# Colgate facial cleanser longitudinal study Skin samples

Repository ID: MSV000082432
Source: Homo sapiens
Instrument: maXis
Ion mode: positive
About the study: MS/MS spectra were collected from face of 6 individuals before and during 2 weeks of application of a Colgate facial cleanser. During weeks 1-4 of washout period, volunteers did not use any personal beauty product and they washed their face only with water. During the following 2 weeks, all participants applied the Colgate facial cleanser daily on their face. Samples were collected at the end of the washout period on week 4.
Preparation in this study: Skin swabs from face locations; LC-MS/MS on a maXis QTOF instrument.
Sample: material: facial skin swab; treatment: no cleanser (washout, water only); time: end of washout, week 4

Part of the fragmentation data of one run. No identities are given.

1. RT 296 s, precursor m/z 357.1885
357.190 100.0
355.317 1.4
355.173 5.4
341.240 4.1
340.283 6.5
338.267 5.2
333.174 3.4
317.203 4.2
311.183 7.1
299.195 6.8
297.172 5.9
295.118 6.4
281.154 4.8
255.243 9.1
254.247 66.7
251.102 7.1
240.161 5.3
202.152 7.4
197.063 1.4
195.056 1.8
193.114 5.3
183.062 3.0
182.052 4.7
169.124 3.7
164.072 6.7
133.097 6.7
110.980 8.8
94.064 7.1

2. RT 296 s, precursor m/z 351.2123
349.329 22.0
349.263 12.4
349.233 26.3
349.201 22.0
348.992 100.0
347.995 7.7
333.996 23.5
333.250 37.3
327.988 19.6
326.969 24.4
317.215 17.7
294.094 15.8
294.042 14.4
293.148 29.7
276.185 18.2
274.972 23.0
272.983 64.1
187.113 15.8
145.047 26.8
139.076 31.6
137.097 25.4
127.075 26.3
109.026 38.3

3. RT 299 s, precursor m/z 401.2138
401.209 100.0
399.318 13.1
399.263 21.9
383.242 11.5
341.242 7.2
340.238 5.1
331.008 13.1
301.175 9.1
299.083 11.8
279.117 17.9
278.148 7.0
261.101 11.0
249.158 13.4
245.139 16.3
240.990 6.1
225.166 7.5
211.095 10.4
201.145 12.8
165.043 4.8
142.975 16.6
131.065 15.8

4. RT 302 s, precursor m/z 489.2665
489.271 100.0
487.315 18.8
487.241 16.8
473.307 14.0
445.256 13.5
441.219 11.5
437.265 16.3
435.298 11.2
431.265 20.1
418.799 11.7
399.246 11.7
387.200 12.2
363.161 18.8
352.969 12.2
351.209 14.5
329.205 12.5
328.277 11.7
328.015 14.0
327.203 15.5
320.126 13.7
313.132 11.2
301.131 13.7
273.167 17.1
259.168 13.2
251.059 11.2
239.148 13.5
219.169 12.5
197.129 23.4
143.105 25.2
133.067 18.8
127.112 21.1
125.094 13.0
125.062 17.8
102.055 14.8
93.070 16.8
91.057 14.0

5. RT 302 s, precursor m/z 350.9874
350.985 100.0
349.231 2.1
349.196 19.6
348.990 65.3
348.238 4.4
346.131 3.1
335.285 5.1
333.032 4.6
332.255 4.6
331.219 3.7
313.021 5.4
305.205 2.5
292.150 4.9
291.193 2.9
291.161 2.9
285.171 6.0
280.235 5.1
274.976 1.8
273.221 2.0
272.974 4.2
255.997 3.8
253.192 4.2
229.021 2.5
216.899 3.5
211.100 3.2
190.951 2.5
153.093 3.5
152.039 6.4
139.012 2.6
121.036 3.5
99.991 4.6
98.982 7.9

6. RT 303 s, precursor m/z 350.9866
350.984 100.0
349.224 12.7
349.194 22.7
348.991 71.8
343.072 9.0
333.297 4.7
333.202 6.0
327.110 4.1
315.195 6.4
293.216 8.4
292.113 2.5
272.984 12.2
271.021 4.5
263.150 6.9
252.944 8.8
250.117 2.9
241.106 6.8
236.131 6.8
197.115 6.9
195.037 7.2
187.114 16.2
99.040 7.9
93.071 6.8

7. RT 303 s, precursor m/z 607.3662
607.364 100.0
605.391 6.1
605.345 6.2
605.318 7.5
604.374 3.3
604.333 3.0
588.385 3.8
571.327 3.7
568.018 4.4
549.333 4.4
435.206 3.0
433.195 3.2
418.259 3.6
377.237 3.0
366.145 4.1
348.229 3.2
345.226 3.2
335.109 4.2
316.190 3.1
295.113 3.6
283.114 3.8
281.131 3.1
276.130 5.7
267.094 3.6
253.117 3.7
248.140 4.5
227.120 6.4
223.094 3.3
219.101 3.9
209.174 3.3
193.119 3.9
192.161 3.0
187.109 3.6
184.077 3.0
183.106 5.0
107.070 2.9

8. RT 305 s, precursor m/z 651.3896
651.396 100.0
649.369 25.1
649.317 19.9
648.452 10.5
594.341 8.0
571.319 19.3
558.033 13.1
536.339 8.7
536.283 7.8
524.256 7.8
505.200 9.1
489.240 9.9
457.229 9.2
436.267 10.1
417.256 11.5
365.157 10.8
339.246 11.5
338.120 14.5
337.234 12.0
337.095 28.2
335.194 20.0
334.306 8.4
333.199 8.4
325.199 9.1
324.149 10.5
323.256 10.6
305.959 11.3
289.210 8.0
271.186 13.6
271.156 9.1
232.103 8.4
232.042 10.8
217.118 8.9
184.074 15.2
179.116 11.2
106.072 7.8

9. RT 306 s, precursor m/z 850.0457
850.055 36.3
808.994 19.6
807.996 100.0
801.273 3.5
767.316 4.7
677.007 5.2
675.984 12.2
665.340 3.5
655.963 6.5
583.968 6.2
563.968 9.4
563.604 4.2
550.310 3.9
523.964 5.8
492.944 6.5
483.303 4.5
471.956 3.7
462.983 3.6
461.977 5.2
455.311 4.0
411.192 4.6
371.150 3.6
363.164 4.6
349.982 3.9
334.297 5.8
327.992 4.7
319.938 5.3
289.940 4.0
263.163 4.0
258.957 4.0
236.961 7.3
235.976 5.5
233.124 5.2
231.063 3.9
216.119 5.5
171.137 12.6

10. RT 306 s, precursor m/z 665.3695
665.367 100.0
633.365 18.4
543.161 15.8
519.184 13.6
479.263 18.4
461.248 12.3
448.268 14.7
421.151 13.4
408.242 18.7
401.208 12.3
395.211 14.4
379.215 14.4
365.192 23.8
357.255 12.0
356.280 26.2
351.216 24.9
350.230 12.8
338.105 42.5
337.102 18.2
333.166 20.1
323.192 15.2
323.069 13.1
311.199 13.9
297.188 12.0
295.184 17.9
267.121 46.8
261.222 14.2
251.117 33.2
249.153 12.6
229.141 16.0
226.067 12.3
222.955 14.2
163.079 13.6
107.051 17.1
97.061 13.1
95.086 18.7

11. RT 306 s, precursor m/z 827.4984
827.502 100.0
825.538 8.5
825.456 12.8
825.411 13.2
766.494 6.5
665.325 9.1
639.377 6.6
601.285 8.0
581.315 8.8
567.309 6.5
540.288 9.5
539.264 7.1
512.314 6.2
496.269 7.6
483.314 14.2
447.156 9.6
431.225 7.1
419.265 6.9
373.878 6.9
366.272 10.3
353.145 7.9
345.205 9.5
335.219 8.2
335.144 7.9
333.199 7.4
330.083 11.8
323.180 12.1
323.148 9.5
261.122 8.8
259.161 12.8
241.112 9.6
227.068 10.6
214.139 9.9
185.114 8.8
171.139 6.9
161.096 7.6

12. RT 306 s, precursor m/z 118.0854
118.086 100.0
91.050 12.4

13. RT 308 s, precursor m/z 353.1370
353.132 100.0
351.247 5.0
351.201 11.6
337.237 9.4
337.212 9.2
333.206 12.4
312.131 8.4
311.124 16.4
307.194 9.5
277.207 9.7
259.210 6.5
245.041 7.6
221.151 11.6
197.113 7.6
188.123 8.2
184.182 15.5
163.141 8.0
152.957 9.7
127.110 5.0
125.062 11.1
109.105 13.2

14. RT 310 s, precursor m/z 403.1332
401.255 13.2
401.231 13.5
398.124 18.6
381.842 11.2
380.122 77.6
375.105 100.0
365.305 14.0
364.156 22.4
362.102 15.5
360.166 19.5
359.141 14.3
357.104 16.6
342.239 22.4
341.164 22.1
341.130 41.8
331.152 28.1
321.200 10.3
300.158 22.1
283.163 10.9
278.140 14.9
277.141 26.4
276.142 10.9
259.135 34.7
235.079 10.9
231.929 14.6
229.939 21.8
228.943 12.3
225.122 14.6
211.943 12.9
207.079 14.6
175.042 19.5
168.112 17.8
163.070 10.9
149.023 16.0
131.972 20.6
113.962 23.5

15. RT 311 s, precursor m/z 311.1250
311.124 100.0
295.227 10.5
294.211 16.7
293.199 8.3
292.190 7.3
291.209 13.8
289.152 6.5
277.231 4.6
277.212 6.5
271.248 4.1
271.106 5.4
254.860 3.5
245.196 13.2
241.194 10.2
217.158 7.6
197.155 10.5
194.071 10.3

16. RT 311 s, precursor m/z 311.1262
311.124 100.0
295.227 9.6
293.203 5.8
291.206 6.1
291.191 4.4
283.145 6.7
270.273 5.2
263.079 6.7
257.192 4.4
249.191 6.0
247.243 10.0
227.173 8.5
218.145 4.3
213.110 7.4
195.132 4.7
195.091 1.8
193.128 5.3
184.143 5.7
173.015 4.4
171.075 9.5
170.126 5.1
167.145 6.0
167.106 10.0
145.068 5.4
142.933 3.4
123.120 8.9
109.099 9.1
99.048 6.6
97.101 8.4

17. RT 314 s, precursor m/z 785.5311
439.201 1.1
438.200 4.7
437.195 24.8
373.330 2.1
372.329 16.8
371.327 79.8
321.129 1.6
270.269 1.5
269.267 20.4
268.263 100.0

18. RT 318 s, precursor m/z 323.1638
321.301 43.3
321.233 31.2
321.198 68.8
308.140 34.1
305.149 34.8
295.136 29.8
283.260 30.5
281.121 56.1
279.119 27.0
267.125 41.1
263.142 35.5
262.123 51.1
259.163 31.9
240.165 27.7
240.110 30.5
225.162 58.2
216.110 47.5
215.100 47.5
200.086 46.8
195.080 27.7
192.134 38.3
190.960 52.5
189.096 37.6
185.094 50.4
177.085 60.3
176.079 97.2
175.067 45.4
174.073 66.7
170.074 41.9
152.071 41.1
151.100 31.9
151.069 47.5
142.076 32.6
133.060 100.0
107.049 66.7
85.031 46.8

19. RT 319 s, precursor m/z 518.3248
518.330 59.4
516.349 8.4
516.296 14.4
508.280 15.2
500.316 9.1
499.316 8.1
482.296 7.9
439.263 9.4
439.009 18.0
401.216 11.1
377.368 11.3
366.905 12.3
364.000 12.7
363.264 7.9
362.993 18.8
362.257 10.4
361.997 8.1
349.150 9.9
318.297 9.2
315.138 12.5
284.985 10.1
284.000 9.9
282.985 10.6
277.179 9.9
265.180 7.9
258.175 14.4
254.979 10.6
245.140 8.1
208.986 8.1
206.980 46.8
191.142 8.4
188.968 12.0
185.078 21.6
184.073 100.0
183.106 9.1
174.117 9.9

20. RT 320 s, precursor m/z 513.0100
513.010 28.7
511.012 14.0
438.998 5.0
438.006 3.4
437.003 28.1
436.009 4.0
435.006 27.3
362.996 1.6
360.993 13.7
360.005 2.0
358.998 21.1
284.986 8.3
282.989 24.4
208.987 1.2
207.982 2.6
206.981 100.0
188.971 1.4
185.012 1.2
178.950 2.0
109.003 3.5
98.984 5.2

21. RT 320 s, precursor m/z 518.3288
516.011 10.3
515.007 9.8
441.993 4.5
440.994 8.2
440.006 7.9
439.001 27.8
438.017 5.0
437.007 7.8
363.995 5.3
362.998 13.0
361.999 3.9
360.993 26.5
360.000 1.6
358.998 2.6
322.270 1.6
311.259 1.7
286.996 3.3
285.991 3.4
284.987 39.7
283.994 1.9
282.991 11.7
264.144 2.2
217.130 1.5
208.986 7.7
207.986 8.0
206.982 100.0
199.149 1.9
184.082 1.7
178.947 5.8
177.090 2.0
177.001 1.8
165.089 1.9
143.033 1.6
109.004 8.6
98.983 2.8
95.087 1.7

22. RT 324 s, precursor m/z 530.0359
515.005 23.3
514.018 12.6
513.010 47.4
512.015 8.1
511.015 35.0
493.993 2.3
456.986 35.1
450.907 1.7
438.995 2.9
437.002 13.9
436.008 2.8
435.005 14.8
421.007 4.8
401.033 1.7
380.981 35.1
360.993 9.7
358.995 13.2
345.006 3.5
304.970 29.9
301.016 5.0
286.962 18.0
284.984 6.6
283.993 2.4
282.989 32.5
272.982 12.8
256.984 3.2
247.016 2.2
228.966 9.1
226.919 2.1
225.002 2.1
210.955 9.4
207.986 4.5
206.981 100.0
196.973 3.4
188.971 2.0
98.984 4.6

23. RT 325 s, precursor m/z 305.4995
302.980 33.6
301.931 24.1
296.933 15.6
296.887 14.3
292.949 16.8
288.890 15.6
284.958 14.6
280.949 38.7
280.870 21.9
278.908 100.0
278.867 19.7
272.890 12.4
270.924 14.9
270.865 20.3
262.939 32.1
261.891 18.7
260.904 24.1
257.123 16.2
250.019 19.7
247.014 13.0
244.932 21.9
243.893 20.6
235.131 19.4
232.867 19.4
224.875 21.6
214.856 13.0
198.904 24.4
117.050 18.7
79.011 50.5
77.012 42.5

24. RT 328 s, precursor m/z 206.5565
204.970 13.0
204.052 6.4
198.009 8.0
197.006 12.2
196.985 7.1
180.011 7.1
179.002 19.1
176.999 2.1
175.010 7.4
160.980 5.2
105.032 100.0

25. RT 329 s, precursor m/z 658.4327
656.329 4.1
655.354 4.0
638.407 6.4
518.042 4.0
515.265 3.9
499.261 4.2
471.303 4.9
441.292 4.0
401.199 4.7
371.255 5.6
345.318 23.4
344.312 100.0
344.133 6.0
341.175 4.4
338.978 3.9
337.889 4.3
337.105 3.9
326.301 23.7
309.291 12.0
308.288 27.5
306.284 3.8
299.250 5.1
291.268 10.3
279.280 5.6
277.102 6.2
267.184 4.5
267.120 3.9
265.022 4.5
227.140 4.1
227.088 6.2
225.075 3.8
224.999 4.6
213.116 5.3
165.046 4.4
117.056 4.6
97.107 6.4

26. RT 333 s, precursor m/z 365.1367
365.139 100.0
363.216 14.7
348.230 11.0
347.248 7.1
345.276 6.3
325.137 6.1
319.160 4.7
318.237 6.9
317.193 8.3
309.141 10.7
305.199 11.3
284.225 35.0
283.219 46.7
275.199 6.1
257.184 8.1
251.160 8.6
227.104 5.8
210.953 12.4
202.995 8.5
198.991 10.7
189.089 7.8
183.101 10.5
179.108 9.1
154.989 12.2
117.056 10.3
99.044 8.1
85.041 10.2

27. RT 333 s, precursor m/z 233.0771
233.076 100.0
180.013 5.2
149.139 14.5
137.125 10.8
117.997 9.6
111.049 10.6

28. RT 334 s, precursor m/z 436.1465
434.305 14.6
434.268 8.1
417.232 10.6
413.155 8.1
413.119 28.6
407.359 8.3
405.171 10.3
403.088 7.9
398.154 8.8
397.160 12.2
397.111 12.8
396.119 10.6
395.360 7.7
395.113 27.9
393.259 11.7
378.284 7.9
334.172 13.3
333.173 100.0
332.167 13.1
331.187 13.7
315.150 10.1
313.143 7.7
301.140 8.3
289.144 12.0
282.176 8.6
247.165 10.8
241.155 10.4
223.069 9.0
201.174 8.8
197.002 11.2
193.123 11.0
187.112 9.9
177.083 8.8
161.100 15.6
118.085 8.1
89.941 7.7

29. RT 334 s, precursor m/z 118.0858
118.119 15.2
118.086 100.0
118.054 12.5

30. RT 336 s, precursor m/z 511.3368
511.337 100.0
509.307 7.6
509.249 6.1
493.281 4.7
491.333 4.8
491.180 4.8
477.403 4.8
473.378 11.6
437.010 5.5
385.160 10.8
383.213 6.5
370.246 6.7
328.254 6.1
321.199 8.0
311.274 10.2
283.018 6.5
282.984 7.9
281.143 6.4
279.117 6.7
277.187 8.4
257.186 14.4
250.028 5.8
227.120 7.4
221.190 6.0
211.133 5.4
197.129 9.2
187.114 9.3
184.077 13.1
177.126 10.3
173.101 6.1
169.154 6.1
136.120 10.2
133.070 9.8
125.101 10.3
123.083 4.8
111.082 18.2

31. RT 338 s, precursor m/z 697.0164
697.014 27.5
695.457 3.5
695.021 24.7
623.009 11.2
622.008 9.9
621.006 25.6
620.024 5.1
619.011 14.4
545.004 5.2
543.005 13.1
522.070 2.7
468.993 11.0
467.995 3.0
466.989 20.8
393.995 2.7
392.980 8.7
391.986 5.8
390.986 39.9
372.975 4.9
360.988 6.3
358.995 6.0
316.976 3.8
315.983 4.8
314.979 100.0
296.968 17.8
284.983 4.1
284.129 2.5
282.989 20.8
217.002 12.7
208.984 2.6
207.984 2.8
206.981 85.3
188.969 10.4
174.991 3.5
127.019 2.8
119.088 2.7

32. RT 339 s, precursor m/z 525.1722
523.358 18.1
523.322 57.7
522.342 21.5
507.357 27.2
504.790 21.5
487.345 16.6
366.103 14.0
363.125 17.4
332.178 24.5
329.245 16.6
309.130 19.6
291.971 14.7
291.084 30.2
281.129 27.9
253.170 15.1
243.030 14.0
239.134 22.6
234.911 17.7
227.167 23.0
213.133 18.9
209.154 19.6
202.178 30.2
202.116 20.0
201.153 18.5
201.138 22.3
199.167 100.0
195.104 27.9
191.104 14.0
177.977 16.2
157.099 20.8
149.132 14.3
145.103 27.5
144.097 23.8
135.090 18.9
125.096 26.4
109.097 26.0

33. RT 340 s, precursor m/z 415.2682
415.264 100.0
413.222 2.7
410.082 2.1
400.185 1.3
399.242 5.5
397.256 4.8
394.147 3.9
357.226 3.0
355.267 2.2
354.916 3.7
337.886 3.0
313.205 1.2
287.159 5.4
280.207 4.0
272.217 2.6
271.133 3.1
265.166 3.7
217.118 3.0
199.146 3.1
196.078 6.0
163.108 7.0
151.066 2.3
138.979 3.1
133.058 3.6
131.073 7.1
103.040 5.3

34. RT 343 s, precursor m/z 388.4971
382.937 16.7
370.938 48.7
368.983 21.8
362.010 16.9
358.001 20.4
356.964 37.1
352.927 41.4
348.979 17.2
347.992 27.1
346.912 19.4
342.902 35.2
334.917 40.9
326.905 21.8
324.890 16.9
320.977 31.2
309.988 22.0
302.969 32.5
300.969 17.5
294.987 21.2
290.965 20.4
284.961 26.6
280.950 29.3
272.876 17.2
270.929 34.4
262.936 93.3
252.923 50.0
244.930 100.0
243.991 18.3
226.914 35.5
216.898 42.2
204.994 21.8
200.903 19.1
198.886 37.6
174.992 30.4
79.009 26.6
77.013 57.8

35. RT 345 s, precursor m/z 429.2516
427.353 2.8
427.217 2.9
407.051 2.3
385.149 6.6
367.156 3.1
367.136 3.6
350.292 23.8
349.289 100.0
349.132 3.8
313.251 2.8
306.819 4.5
301.247 3.0
281.205 4.2
261.165 2.3
258.982 3.4
243.230 3.1
243.148 2.5
241.137 3.5
239.236 3.1
239.084 4.0
232.167 3.9
203.140 3.1
200.016 3.5
198.155 3.7
195.119 13.6
195.065 2.8
185.115 2.7
177.108 5.5
167.067 2.9
157.077 2.9
141.091 2.2
133.084 5.5
133.057 2.8
128.068 2.3
127.082 5.3
94.073 4.6

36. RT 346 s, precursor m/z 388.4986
386.327 49.1
378.987 21.6
370.938 61.6
367.149 32.8
356.957 21.1
352.926 25.4
344.925 20.7
341.221 21.1
338.903 20.7
337.890 22.4
336.885 21.1
334.923 28.4
333.277 22.4
326.905 48.3
320.893 20.7
312.990 22.0
305.209 21.1
290.142 20.7
287.190 50.4
284.967 29.7
281.992 38.4
281.243 24.6
280.955 50.0
266.934 29.3
262.938 100.0
254.954 25.0
244.924 58.2
238.922 21.6
226.915 84.5
216.893 25.9
213.207 31.0
194.972 44.0
176.965 30.2
99.045 37.1
95.082 20.7
77.015 33.6

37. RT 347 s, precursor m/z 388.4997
386.328 36.5
386.189 18.7
375.988 19.0
370.941 49.2
356.961 14.8
352.935 15.7
338.944 14.5
328.933 14.2
328.022 20.2
326.905 14.5
324.987 13.9
312.992 17.2
311.137 20.8
302.969 22.7
290.961 14.5
282.244 13.9
280.940 35.0
276.961 20.8
275.065 16.9
264.861 16.9
261.984 17.8
255.220 16.3
254.154 13.9
252.920 14.8
244.929 100.0
236.933 14.8
226.926 25.4
215.015 20.8
208.908 16.0
203.101 16.3
198.882 15.4
197.114 14.5
197.077 13.9
132.104 20.8
99.046 26.9
79.011 17.8

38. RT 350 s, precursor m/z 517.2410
517.240 100.0
515.380 9.3
515.343 5.0
514.387 5.8
514.310 4.7
500.156 5.0
483.315 5.5
480.298 4.7
477.211 5.4
467.299 5.7
438.357 8.7
437.347 33.7
396.900 7.4
382.240 4.7
363.297 5.4
349.290 5.0
340.202 9.8
323.194 7.9
295.143 7.8
283.183 8.1
269.134 4.5
264.121 4.9
261.110 5.7
260.135 6.4
259.126 4.6
241.965 7.0
233.161 4.6
227.129 8.2
217.127 6.8
211.137 4.6
206.988 5.1
199.204 7.8
177.103 5.8
159.113 4.9
149.056 12.7
97.102 9.9

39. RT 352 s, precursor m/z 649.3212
649.320 100.0
647.407 1.9
570.444 1.7
569.428 5.3
569.356 1.0
547.373 1.6
530.369 2.8
529.370 15.4
525.349 0.8
486.350 0.8
485.338 1.1
481.310 1.4
457.325 0.8
445.273 0.9
429.295 0.9
421.289 0.7
415.250 1.4
412.185 0.8
368.283 0.8
349.232 1.1
348.195 0.9
337.100 1.1
321.203 0.8
321.049 0.7
297.244 2.3
284.177 0.8
283.107 1.0
265.200 0.7
265.102 1.1
252.216 0.7
239.087 3.0
214.088 0.7
187.145 1.2
177.113 1.8
145.049 0.9
89.056 1.1

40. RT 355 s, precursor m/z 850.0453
850.044 30.2
809.006 20.2
807.998 100.0
769.509 2.5
768.501 4.2
767.509 7.0
695.992 2.4
676.973 2.9
675.977 12.4
655.967 2.9
584.965 1.9
583.971 1.8
564.977 1.8
563.974 3.8
554.042 1.7
543.964 2.9
541.968 2.0
523.973 2.9
501.003 1.7
499.319 1.7
471.971 2.1
451.949 1.9
451.938 1.7
431.939 5.5
411.939 3.8
359.950 1.9
348.973 2.1
319.930 3.4
317.940 2.1
297.929 1.8
282.956 2.0
247.931 2.4
217.009 1.9
211.092 1.7
175.987 3.3
97.029 1.8
